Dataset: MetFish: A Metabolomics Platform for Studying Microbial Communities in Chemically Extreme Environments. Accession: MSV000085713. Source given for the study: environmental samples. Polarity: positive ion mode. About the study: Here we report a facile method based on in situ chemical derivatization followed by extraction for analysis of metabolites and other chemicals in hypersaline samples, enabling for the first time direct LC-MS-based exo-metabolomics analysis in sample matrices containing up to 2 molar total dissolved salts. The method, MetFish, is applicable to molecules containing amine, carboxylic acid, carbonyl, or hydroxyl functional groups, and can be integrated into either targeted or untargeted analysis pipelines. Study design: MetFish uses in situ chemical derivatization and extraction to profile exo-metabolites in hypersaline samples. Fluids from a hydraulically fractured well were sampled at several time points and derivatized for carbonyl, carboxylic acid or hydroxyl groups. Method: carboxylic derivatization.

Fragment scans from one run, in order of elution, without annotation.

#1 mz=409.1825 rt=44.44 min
#Ion m/z | I(rel)
57.0706 | 0.47
59.9908 | 0.23
89.0423 | 0.07
116.0529 | 1.00
172.1152 | 0.61
204.0874 | 0.24

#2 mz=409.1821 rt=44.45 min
#Ion m/z | I(rel)
55.0550 | 0.05
57.0705 | 0.55
59.9909 | 0.22
89.0423 | 0.06
116.0529 | 1.00
172.1151 | 0.54
204.0873 | 0.19

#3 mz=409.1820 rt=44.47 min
#Ion m/z | I(rel)
55.0549 | 0.05
57.0706 | 0.55
59.9909 | 0.27
89.0423 | 0.07
116.0529 | 1.00
128.1432 | 0.03
172.1152 | 0.65
173.1183 | 0.03
204.0872 | 0.24

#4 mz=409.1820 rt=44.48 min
#Ion m/z | I(rel)
55.0548 | 0.04
57.0706 | 0.54
59.9909 | 0.20
89.0421 | 0.07
116.0529 | 1.00
172.1152 | 0.61
204.0872 | 0.25

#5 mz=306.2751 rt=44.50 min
#Ion m/z | I(rel)
57.0705 | 0.11
83.0858 | 0.05
139.8880 | 0.05
167.9933 | 0.12
216.0902 | 0.05
260.8596 | 0.05
306.2759 | 1.00

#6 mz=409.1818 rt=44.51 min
#Ion m/z | I(rel)
55.0549 | 0.04
57.0706 | 0.52
59.9909 | 0.21
89.0423 | 0.07
116.0529 | 1.00
172.1152 | 0.67
204.0873 | 0.24

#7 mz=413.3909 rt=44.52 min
#Ion m/z | I(rel)
129.1022 | 1.00
130.1058 | 0.11
284.2944 | 0.17
285.2978 | 0.08

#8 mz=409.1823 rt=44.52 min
#Ion m/z | I(rel)
55.0548 | 0.04
57.0705 | 0.46
59.9909 | 0.21
89.0425 | 0.05
116.0529 | 1.00
128.1429 | 0.03
172.1152 | 0.53
204.0874 | 0.21

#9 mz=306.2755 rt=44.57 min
#Ion m/z | I(rel)
57.0705 | 0.12
60.9039 | 0.06
86.8797 | 0.06
146.0597 | 0.06
167.9929 | 0.25
187.1747 | 0.07
306.2756 | 1.00

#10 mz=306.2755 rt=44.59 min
#Ion m/z | I(rel)
57.0705 | 0.09
90.9288 | 0.06
167.7955 | 0.06
167.9933 | 0.11
230.7897 | 0.06
306.2762 | 1.00

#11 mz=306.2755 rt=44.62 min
#Ion m/z | I(rel)
57.0706 | 0.08
167.9936 | 0.11
280.7977 | 0.05
306.2766 | 1.00

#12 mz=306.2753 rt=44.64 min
#Ion m/z | I(rel)
57.0705 | 0.16
123.1171 | 0.04
167.9928 | 0.21
306.2759 | 1.00

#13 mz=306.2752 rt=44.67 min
#Ion m/z | I(rel)
57.0705 | 0.37
73.9653 | 0.05
135.0135 | 0.06
167.9930 | 0.31
222.1213 | 0.07
306.2759 | 1.00

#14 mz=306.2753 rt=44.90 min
#Ion m/z | I(rel)
57.0705 | 0.27
167.9932 | 0.40
195.1748 | 0.06
306.2756 | 1.00
